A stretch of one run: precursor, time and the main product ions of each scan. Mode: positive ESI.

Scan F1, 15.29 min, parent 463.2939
156.078 / 100%; 199.095 / 80%; 127.035 / 63%; 404.303 / 57%; 452.204 / 57%; 445.339 / 56%; 183.052 / 55%; 377.190 / 54%; 243.113 / 51%; 158.960 / 50%; 345.145 / 48%; 143.071 / 47%; 417.292 / 45%; 437.320 / 45%; 216.084 / 43%; 177.902 / 42%; 337.167 / 42%; 401.247 / 42%; 186.080 / 41%; 198.883 / 40%; 421.017 / 38%; 135.084 / 36%; 146.099 / 36%; 393.202 / 33%

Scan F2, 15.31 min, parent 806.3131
806.325 / 100%; 367.136 / 29%; 625.251 / 18%; 453.169 / 17%; 711.300 / 15%; 763.309 / 12%; 281.096 / 10%; 539.202 / 9%; 729.302 / 9%; 368.134 / 8%; 454.176 / 8%; 668.270 / 8%; 299.114 / 7%; 668.764 / 7%; 541.218 / 7%; 471.197 / 6%; 677.281 / 6%; 540.198 / 6%; 803.854 / 6%; 711.253 / 6%; 721.782 / 5%; 213.096 / 5%; 558.254 / 5%; 711.811 / 5%; 720.283 / 5%; 325.677 / 5%; 736.120 / 5%; 195.067 / 5%; 626.200 / 5%; 712.805 / 5%; 797.456 / 5%; 155.082 / 5%; 378.901 / 5%; 731.309 / 5%; 754.809 / 5%; 789.383 / 4%

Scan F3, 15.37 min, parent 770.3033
453.167 / 100%; 719.282 / 98%; 468.168 / 88%; 295.118 / 82%; 684.290 / 73%; 706.253 / 68%; 718.759 / 68%; 553.229 / 66%; 625.196 / 61%; 439.286 / 59%; 641.258 / 58%; 643.250 / 56%; 699.830 / 56%; 505.114 / 53%; 539.205 / 53%; 540.186 / 53%; 641.757 / 53%; 718.296 / 52%; 373.285 / 50%; 375.249 / 50%; 471.170 / 50%; 513.689 / 50%; 299.107 / 49%; 498.902 / 49%; 610.891 / 49%; 720.286 / 49%; 385.124 / 48%; 281.101 / 47%; 589.219 / 47%; 259.122 / 46%; 399.160 / 46%; 226.950 / 44%; 367.144 / 44%; 585.322 / 44%; 644.351 / 44%; 718.802 / 44%

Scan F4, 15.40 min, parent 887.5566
226.953 / 100%; 885.513 / 100%; 489.174 / 78%; 387.281 / 72%; 225.217 / 71%; 645.075 / 69%; 726.517 / 69%; 727.501 / 69%; 807.857 / 68%; 808.179 / 68%; 782.394 / 66%; 546.084 / 65%; 739.430 / 65%; 876.639 / 65%; 685.823 / 63%; 750.769 / 63%; 870.985 / 63%; 884.388 / 63%; 226.974 / 62%; 337.928 / 60%; 811.504 / 60%; 560.211 / 59%; 609.014 / 59%; 802.565 / 59%; 838.268 / 59%; 882.802 / 57%; 382.280 / 56%; 539.208 / 56%; 551.352 / 56%; 582.904 / 56%; 732.314 / 56%; 882.690 / 56%; 452.768 / 54%; 647.043 / 54%; 703.105 / 54%; 730.833 / 54%

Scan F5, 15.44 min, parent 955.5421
887.570 / 100%; 888.570 / 24%; 889.567 / 13%; 467.914 / 12%; 662.848 / 11%; 472.887 / 10%; 859.340 / 10%; 714.418 / 9%; 612.329 / 9%; 502.304 / 9%; 909.550 / 9%; 158.965 / 9%; 605.923 / 9%; 646.354 / 9%; 886.282 / 8%; 531.930 / 8%; 241.119 / 8%; 241.067 / 8%; 667.324 / 8%; 787.858 / 8%; 242.946 / 7%; 611.900 / 7%; 500.050 / 7%; 155.081 / 7%; 430.921 / 7%; 855.295 / 7%; 645.358 / 6%; 910.548 / 5%

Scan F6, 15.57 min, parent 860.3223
860.333 / 100%; 389.114 / 44%; 561.193 / 42%; 475.152 / 41%; 857.339 / 36%; 367.134 / 34%; 857.835 / 33%; 647.224 / 26%; 303.076 / 25%; 733.281 / 24%; 858.334 / 24%; 688.253 / 22%; 476.154 / 21%; 817.810 / 20%; 732.276 / 19%; 819.313 / 19%; 390.111 / 17%; 731.276 / 17%; 648.238 / 15%; 731.785 / 14%; 824.838 / 14%; 539.208 / 14%; 602.219 / 14%; 625.231 / 14%; 734.250 / 13%; 774.804 / 13%; 313.273 / 13%; 797.325 / 13%; 645.741 / 12%; 471.174 / 12%; 281.095 / 12%; 711.284 / 12%; 712.288 / 12%; 815.318 / 12%; 453.171 / 11%; 562.195 / 11%

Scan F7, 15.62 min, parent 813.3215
453.181 / 100%; 367.137 / 79%; 761.309 / 68%; 558.227 / 49%; 571.237 / 47%; 810.886 / 47%; 281.098 / 46%; 640.259 / 45%; 385.147 / 45%; 712.281 / 40%; 809.515 / 40%; 589.738 / 38%; 589.213 / 37%; 471.162 / 34%; 539.208 / 34%; 386.177 / 33%; 467.187 / 33%; 678.285 / 33%; 727.313 / 33%; 803.845 / 33%; 598.231 / 32%; 639.259 / 32%; 684.266 / 32%; 728.298 / 32%; 729.292 / 32%; 195.053 / 32%; 226.941 / 32%; 657.267 / 32%; 761.838 / 32%; 811.340 / 32%; 483.429 / 31%; 675.788 / 31%; 593.397 / 30%; 299.100 / 30%; 641.269 / 30%; 668.745 / 30%

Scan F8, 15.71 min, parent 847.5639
369.262 / 100%; 685.526 / 95%; 299.255 / 84%; 686.531 / 57%; 370.266 / 51%; 297.238 / 40%; 425.284 / 32%; 183.063 / 32%; 151.161 / 29%; 184.071 / 27%; 371.275 / 26%; 387.272 / 25%; 205.201 / 25%; 383.277 / 24%; 201.076 / 23%; 217.201 / 23%; 317.276 / 23%; 328.259 / 23%; 109.108 / 23%; 408.267 / 23%; 226.954 / 22%; 363.939 / 22%; 127.040 / 22%; 166.056 / 22%; 390.134 / 22%; 523.469 / 22%; 111.041 / 21%; 409.277 / 21%; 212.768 / 21%; 597.076 / 21%; 715.068 / 21%; 123.120 / 20%; 202.088 / 20%; 650.502 / 20%; 672.152 / 20%; 192.789 / 20%

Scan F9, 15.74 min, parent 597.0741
299.266 / 100%; 595.296 / 69%; 564.354 / 57%; 298.792 / 56%; 322.088 / 56%; 300.118 / 54%; 461.264 / 54%; 226.006 / 53%; 288.073 / 53%; 203.101 / 52%; 464.136 / 52%; 216.913 / 51%; 363.235 / 51%; 371.261 / 51%; 593.357 / 48%; 243.222 / 47%; 155.009 / 43%; 296.019 / 43%; 535.294 / 43%; 595.386 / 37%

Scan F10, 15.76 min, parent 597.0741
597.081 / 100%; 299.256 / 18%; 367.130 / 13%; 581.697 / 10%; 135.098 / 10%; 155.075 / 9%; 577.537 / 9%; 380.208 / 9%; 471.187 / 9%; 493.249 / 9%; 205.757 / 9%; 281.056 / 9%; 431.937 / 8%; 553.887 / 8%; 531.112 / 8%; 551.202 / 8%; 580.492 / 8%; 319.230 / 8%; 195.059 / 7%; 453.211 / 7%; 213.067 / 7%; 595.429 / 7%; 281.086 / 7%; 216.916 / 7%; 594.400 / 7%; 242.924 / 7%; 404.202 / 7%; 161.092 / 6%; 368.153 / 6%

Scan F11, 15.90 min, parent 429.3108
429.317 / 100%; 371.253 / 8%; 387.128 / 8%; 224.134 / 7%; 229.008 / 7%; 231.860 / 7%; 340.358 / 7%; 158.959 / 6%; 199.015 / 6%; 413.483 / 6%; 426.306 / 6%; 311.296 / 6%; 225.222 / 6%; 381.206 / 6%; 137.135 / 5%; 295.848 / 5%; 371.395 / 5%; 427.287 / 5%; 117.956 / 5%; 375.310 / 5%; 226.953 / 4%

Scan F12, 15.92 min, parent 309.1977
309.202 / 100%; 149.026 / 12%; 284.283 / 10%; 307.154 / 9%; 235.099 / 8%; 237.200 / 7%; 230.782 / 7%; 193.085 / 7%; 206.860 / 7%; 110.999 / 7%; 289.027 / 6%; 199.175 / 6%; 247.296 / 6%; 239.154 / 6%; 66.084 / 6%; 150.024 / 6%; 148.155 / 5%; 161.097 / 5%; 163.112 / 5%

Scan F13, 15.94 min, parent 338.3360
338.340 / 100%; 207.210 / 79%; 303.315 / 68%; 292.260 / 60%; 137.130 / 59%; 321.322 / 57%; 122.050 / 55%; 279.274 / 55%; 239.163 / 52%; 97.064 / 51%; 294.241 / 48%; 322.338 / 48%; 130.022 / 44%; 139.111 / 44%; 151.986 / 43%; 288.012 / 43%; 336.188 / 43%; 282.275 / 40%; 191.175 / 38%

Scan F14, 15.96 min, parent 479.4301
479.435 / 100%; 461.426 / 59%; 462.424 / 25%; 477.309 / 23%; 463.434 / 16%; 97.047 / 13%; 459.748 / 11%; 163.071 / 11%; 225.138 / 11%; 461.085 / 10%; 461.274 / 10%; 170.068 / 10%; 211.084 / 10%; 319.329 / 10%; 423.377 / 10%; 261.225 / 9%; 121.102 / 9%; 113.079 / 9%; 165.062 / 9%; 389.246 / 9%; 477.456 / 9%; 209.981 / 9%; 321.329 / 9%; 322.324 / 9%; 125.108 / 9%; 187.977 / 9%; 421.339 / 9%; 226.138 / 8%; 461.735 / 8%; 174.986 / 8%; 455.214 / 8%; 461.662 / 8%; 372.981 / 8%; 433.192 / 8%; 461.187 / 8%; 389.183 / 7%

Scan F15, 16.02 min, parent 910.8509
910.857 / 100%; 155.070 / 48%; 241.107 / 42%; 345.159 / 38%; 475.153 / 30%; 907.850 / 30%; 389.116 / 29%; 539.211 / 28%; 242.103 / 27%; 367.134 / 26%; 711.264 / 24%; 815.291 / 22%; 908.359 / 21%; 431.202 / 21%; 661.248 / 21%; 738.779 / 21%; 259.119 / 21%; 561.190 / 20%; 303.081 / 19%; 747.277 / 19%; 226.948 / 19%; 655.250 / 18%; 781.816 / 18%; 625.242 / 18%; 489.158 / 17%; 733.255 / 17%; 643.750 / 16%; 845.833 / 16%; 403.127 / 15%; 449.183 / 15%; 731.267 / 15%; 575.219 / 15%; 173.076 / 15%; 453.949 / 15%; 609.229 / 14%; 731.790 / 14%

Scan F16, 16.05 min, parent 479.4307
461.427 / 100%; 462.431 / 54%; 188.972 / 25%; 301.202 / 23%; 409.252 / 21%; 461.760 / 21%; 173.009 / 20%; 349.306 / 20%; 103.058 / 19%; 208.961 / 19%; 401.243 / 19%; 256.262 / 18%; 172.107 / 18%; 441.286 / 18%; 462.761 / 17%; 476.221 / 17%; 125.104 / 17%; 257.037 / 17%; 477.238 / 16%; 477.325 / 16%; 321.330 / 16%; 405.292 / 16%; 171.022 / 16%; 229.159 / 16%; 302.039 / 15%; 220.998 / 15%; 423.757 / 15%; 461.260 / 15%; 101.074 / 14%; 194.121 / 14%; 228.172 / 14%; 423.370 / 14%; 421.360 / 10%

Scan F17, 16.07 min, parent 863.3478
387.272 / 100%; 388.273 / 44%; 686.538 / 29%; 726.285 / 26%; 703.521 / 24%; 639.757 / 22%; 704.889 / 21%; 834.094 / 20%; 859.520 / 20%; 170.960 / 19%; 753.480 / 19%; 764.876 / 18%; 369.257 / 18%; 389.266 / 18%; 553.237 / 18%; 760.385 / 18%; 719.282 / 18%; 300.256 / 17%; 370.264 / 17%; 569.226 / 17%; 137.123 / 17%; 226.223 / 16%; 397.254 / 16%; 675.276 / 16%; 811.338 / 16%; 566.887 / 16%; 682.792 / 16%; 219.203 / 15%; 372.435 / 15%; 469.284 / 15%; 508.205 / 15%; 628.255 / 15%; 797.361 / 15%; 209.073 / 15%; 422.799 / 15%; 456.833 / 15%

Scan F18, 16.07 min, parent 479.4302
461.431 / 100%; 462.429 / 81%; 225.142 / 53%; 421.355 / 46%; 125.108 / 38%; 299.150 / 32%; 407.398 / 27%; 145.049 / 26%; 461.761 / 26%; 477.331 / 26%; 107.051 / 26%; 120.058 / 26%; 125.090 / 26%; 151.064 / 26%; 422.354 / 26%; 258.046 / 24%; 170.983 / 23%; 246.993 / 23%; 155.118 / 23%; 202.988 / 23%; 218.987 / 23%; 284.829 / 23%; 376.696 / 22%; 402.096 / 22%; 168.073 / 21%; 462.251 / 21%; 232.024 / 20%; 461.255 / 20%; 463.420 / 20%; 355.279 / 20%; 200.962 / 19%; 321.331 / 19%; 476.920 / 19%; 395.225 / 19%; 300.263 / 18%; 213.070 / 18%

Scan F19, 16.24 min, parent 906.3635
903.556 / 100%; 743.331 / 62%; 639.261 / 58%; 238.770 / 56%; 768.851 / 56%; 900.554 / 55%; 811.382 / 51%; 519.439 / 50%; 761.352 / 50%; 129.089 / 47%; 589.239 / 43%; 904.561 / 43%; 812.376 / 42%; 385.129 / 42%; 854.370 / 42%; 862.014 / 42%; 362.910 / 41%; 771.834 / 41%; 320.861 / 40%; 471.183 / 40%; 554.213 / 40%; 742.474 / 40%; 720.773 / 39%; 386.146 / 38%; 855.330 / 38%; 481.219 / 37%; 539.221 / 37%; 854.887 / 37%; 855.830 / 37%; 333.039 / 36%; 438.328 / 35%; 557.233 / 35%; 863.341 / 35%; 874.794 / 35%; 155.076 / 34%; 383.152 / 34%

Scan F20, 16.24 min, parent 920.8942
155.069 / 100%; 918.395 / 46%; 259.121 / 44%; 917.879 / 43%; 387.260 / 35%; 387.285 / 31%; 536.249 / 31%; 918.866 / 29%; 241.108 / 29%; 517.208 / 28%; 431.191 / 28%; 887.576 / 26%; 262.210 / 25%; 369.256 / 24%; 499.213 / 24%; 703.421 / 24%; 327.144 / 24%; 646.288 / 24%; 242.103 / 23%; 226.935 / 23%; 151.148 / 22%; 317.103 / 22%; 800.456 / 22%; 341.170 / 21%; 370.265 / 21%; 169.083 / 20%; 407.097 / 20%; 430.916 / 20%; 702.735 / 19%; 825.877 / 19%; 112.996 / 19%; 217.057 / 19%; 399.009 / 19%; 449.206 / 19%; 697.321 / 19%; 733.304 / 19%

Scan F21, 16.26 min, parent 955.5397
887.569 / 100%; 888.572 / 53%; 955.552 / 29%; 889.576 / 20%; 303.075 / 13%; 917.878 / 11%; 887.663 / 10%; 953.881 / 10%; 645.336 / 9%; 795.036 / 8%; 226.956 / 8%; 660.763 / 8%; 376.325 / 7%; 503.429 / 7%; 335.109 / 7%; 389.115 / 7%; 454.972 / 7%; 540.206 / 7%; 952.377 / 7%; 547.214 / 7%; 503.196 / 7%; 161.041 / 7%; 296.104 / 7%; 667.766 / 7%; 421.127 / 6%; 427.279 / 6%; 475.151 / 6%; 489.279 / 6%; 582.162 / 6%; 667.339 / 6%; 139.132 / 6%; 413.236 / 6%; 390.116 / 6%; 407.245 / 6%; 725.316 / 6%; 317.078 / 6%

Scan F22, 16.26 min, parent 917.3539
169.088 / 100%; 735.499 / 100%; 577.212 / 97%; 557.228 / 93%; 702.782 / 93%; 738.806 / 91%; 833.346 / 90%; 217.101 / 84%; 585.255 / 84%; 661.250 / 84%; 733.282 / 84%; 345.156 / 82%; 647.234 / 82%; 575.212 / 81%; 444.202 / 79%; 517.237 / 79%; 793.280 / 79%; 241.095 / 77%; 595.196 / 77%; 389.103 / 75%; 591.817 / 75%; 745.285 / 75%; 684.118 / 74%; 738.298 / 74%; 914.358 / 74%; 155.070 / 72%; 385.133 / 72%; 395.174 / 72%; 696.296 / 70%; 273.944 / 68%; 782.609 / 68%; 887.576 / 68%; 603.265 / 67%; 660.242 / 67%; 914.314 / 67%; 914.898 / 67%

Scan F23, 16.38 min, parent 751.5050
751.515 / 100%; 687.954 / 6%; 715.677 / 6%; 416.109 / 6%; 158.967 / 6%; 459.248 / 6%; 695.445 / 6%; 469.934 / 6%; 382.049 / 5%; 279.157 / 5%; 197.972 / 5%; 626.220 / 5%; 271.213 / 5%; 492.228 / 5%; 578.388 / 5%; 668.912 / 5%; 749.943 / 5%; 378.896 / 5%; 222.129 / 4%; 434.128 / 4%; 749.360 / 4%; 601.764 / 4%; 739.546 / 4%; 589.489 / 4%

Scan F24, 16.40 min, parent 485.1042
119.087 / 100%; 286.063 / 100%; 482.828 / 100%; 198.975 / 98%; 216.983 / 98%; 349.153 / 92%; 132.987 / 83%; 311.127 / 83%; 461.747 / 83%; 397.206 / 81%; 462.261 / 81%; 475.205 / 81%; 225.145 / 79%; 207.993 / 77%; 316.037 / 77%; 357.022 / 77%; 464.437 / 77%; 483.432 / 77%; 351.280 / 75%; 108.997 / 72%; 411.090 / 72%; 137.125 / 70%; 142.950 / 70%; 243.176 / 70%; 345.907 / 70%; 406.226 / 70%; 427.301 / 70%; 482.291 / 70%; 157.006 / 68%; 444.798 / 68%; 417.878 / 66%

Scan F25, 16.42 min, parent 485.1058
233.083 / 100%; 462.273 / 92%; 147.113 / 89%; 462.749 / 81%; 216.981 / 77%; 482.256 / 77%; 255.072 / 74%; 482.286 / 74%; 199.979 / 73%; 441.220 / 69%; 481.784 / 69%; 299.257 / 68%; 398.091 / 66%; 441.262 / 66%; 454.760 / 66%; 234.986 / 65%; 198.976 / 61%; 387.265 / 61%; 481.207 / 60%; 483.235 / 60%; 467.922 / 58%; 284.846 / 56%

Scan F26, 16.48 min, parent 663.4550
663.462 / 100%; 256.855 / 5%; 542.967 / 5%; 226.953 / 5%; 413.267 / 5%; 451.963 / 5%; 543.366 / 5%; 633.289 / 5%; 642.489 / 5%; 217.109 / 4%; 451.007 / 4%; 434.668 / 4%; 480.444 / 4%; 532.990 / 4%; 627.881 / 4%; 660.539 / 4%; 661.448 / 4%; 652.080 / 4%; 495.250 / 4%; 533.579 / 4%; 523.472 / 3%

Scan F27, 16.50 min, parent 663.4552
523.467 / 100%; 363.244 / 85%; 540.785 / 85%; 601.560 / 85%; 434.934 / 80%; 659.483 / 76%; 409.776 / 75%; 457.297 / 75%; 460.901 / 75%; 226.953 / 69%; 437.903 / 69%; 500.041 / 69%; 655.612 / 69%; 227.163 / 68%; 395.143 / 66%; 478.748 / 66%; 512.252 / 66%; 640.065 / 66%; 565.235 / 64%; 273.711 / 63%; 392.934 / 63%; 458.835 / 61%; 515.695 / 61%; 572.684 / 61%; 633.816 / 61%; 648.532 / 61%; 381.183 / 59%; 523.334 / 59%; 524.461 / 56%

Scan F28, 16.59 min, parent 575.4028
575.411 / 100%; 511.486 / 8%; 573.332 / 7%; 503.192 / 7%; 573.371 / 7%; 147.094 / 6%; 400.298 / 6%; 306.906 / 6%; 399.271 / 6%; 551.122 / 6%; 484.553 / 6%; 352.262 / 6%; 335.242 / 5%; 442.877 / 5%; 336.257 / 5%; 353.245 / 5%; 573.466 / 5%; 507.317 / 5%; 473.276 / 5%; 531.199 / 5%; 573.703 / 5%; 503.465 / 4%

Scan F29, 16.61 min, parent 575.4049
575.412 / 100%; 334.243 / 6%; 173.090 / 5%; 352.244 / 4%; 542.841 / 3%; 565.892 / 3%; 245.057 / 2%; 374.243 / 2%; 573.344 / 2%; 367.653 / 2%; 124.002 / 2%; 443.086 / 2%; 453.156 / 2%; 467.961 / 2%; 216.228 / 2%; 350.154 / 2%; 420.012 / 2%; 421.249 / 2%; 497.711 / 2%; 460.200 / 2%; 507.366 / 2%; 437.656 / 2%; 536.382 / 2%; 473.384 / 2%; 318.370 / 2%; 363.213 / 2%; 360.207 / 2%; 474.732 / 2%; 551.332 / 2%; 572.502 / 2%; 573.454 / 2%; 571.074 / 2%

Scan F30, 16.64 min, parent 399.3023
399.306 / 100%; 397.305 / 18%; 331.026 / 11%; 127.032 / 10%; 359.161 / 10%; 354.181 / 9%; 284.070 / 9%; 351.310 / 9%; 388.244 / 9%; 265.987 / 9%; 154.873 / 9%; 357.131 / 9%; 149.053 / 8%; 331.102 / 8%; 313.181 / 8%; 226.958 / 8%

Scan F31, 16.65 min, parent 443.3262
443.332 / 100%; 271.230 / 30%; 441.301 / 12%; 272.227 / 11%; 123.119 / 11%; 183.138 / 9%; 359.222 / 9%; 356.150 / 9%; 242.927 / 9%; 266.026 / 9%; 215.207 / 8%; 323.207 / 8%; 327.234 / 8%; 217.101 / 7%; 425.311 / 7%; 441.399 / 7%; 145.071 / 7%; 315.917 / 7%; 255.100 / 6%; 306.880 / 6%

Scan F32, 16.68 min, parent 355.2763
355.279 / 100%; 353.194 / 9%; 262.718 / 8%; 336.301 / 7%; 242.964 / 7%; 334.292 / 7%; 335.289 / 7%; 288.194 / 6%; 315.157 / 6%; 237.181 / 5%; 337.272 / 5%

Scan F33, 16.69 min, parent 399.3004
397.323 / 100%; 255.249 / 89%; 386.766 / 82%; 104.075 / 79%; 332.700 / 75%; 301.132 / 60%; 129.016 / 59%; 329.239 / 58%; 330.240 / 51%; 329.777 / 49%

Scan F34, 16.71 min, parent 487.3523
487.358 / 100%; 198.973 / 6%; 327.198 / 4%; 313.139 / 4%; 385.164 / 4%; 92.865 / 4%; 261.137 / 3%; 309.262 / 3%; 407.261 / 3%; 337.993 / 3%; 341.379 / 3%; 243.939 / 3%; 286.905 / 3%; 187.143 / 3%; 264.924 / 3%; 372.116 / 3%; 426.157 / 3%; 472.891 / 3%; 485.103 / 3%; 485.250 / 3%

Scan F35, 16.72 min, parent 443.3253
443.330 / 100%; 441.301 / 17%; 271.225 / 15%; 339.066 / 6%; 293.217 / 6%; 262.900 / 6%; 286.720 / 6%; 441.356 / 5%; 179.053 / 5%; 153.124 / 5%; 315.178 / 5%; 347.270 / 5%; 272.228 / 5%; 348.324 / 5%; 386.024 / 5%; 359.011 / 4%; 260.874 / 4%; 401.290 / 4%

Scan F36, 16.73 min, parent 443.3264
271.222 / 100%; 382.782 / 40%; 441.294 / 36%; 272.224 / 27%; 207.187 / 26%; 404.439 / 26%; 435.146 / 24%; 173.082 / 24%; 289.132 / 24%; 440.318 / 23%; 425.325 / 23%; 109.099 / 22%; 386.318 / 22%; 440.364 / 21%; 58.891 / 21%; 359.019 / 21%; 407.732 / 21%; 297.113 / 20%; 142.078 / 20%; 416.244 / 19%; 128.080 / 18%; 159.985 / 18%; 164.996 / 18%

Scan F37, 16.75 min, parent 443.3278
443.332 / 100%; 441.296 / 11%; 242.927 / 3%; 271.223 / 3%; 217.077 / 3%; 370.215 / 3%; 437.057 / 3%; 401.414 / 3%; 298.242 / 3%; 408.705 / 3%; 109.103 / 2%; 315.167 / 2%; 425.336 / 2%; 237.201 / 2%; 369.212 / 2%; 422.357 / 2%; 95.088 / 2%; 158.959 / 2%; 356.737 / 2%; 401.279 / 2%; 309.214 / 2%; 360.287 / 2%; 441.233 / 2%

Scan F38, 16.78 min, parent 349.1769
237.084 / 100%; 129.979 / 90%; 226.952 / 75%; 320.888 / 73%

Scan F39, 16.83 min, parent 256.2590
256.261 / 100%; 239.154 / 10%; 242.902 / 7%; 46.009 / 6%; 211.092 / 6%; 240.026 / 6%; 74.081 / 5%; 51.026 / 5%; 195.971 / 5%; 253.047 / 5%; 109.997 / 4%

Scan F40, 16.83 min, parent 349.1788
349.183 / 100%; 151.095 / 10%; 298.837 / 9%; 58.082 / 9%; 333.296 / 8%; 347.236 / 7%; 332.135 / 7%; 334.256 / 6%; 343.298 / 6%

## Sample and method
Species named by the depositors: Microbial and fungal isolates from lichen
Mass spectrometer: maXis
This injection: material: agar culture extract
Project: Lichen isolates
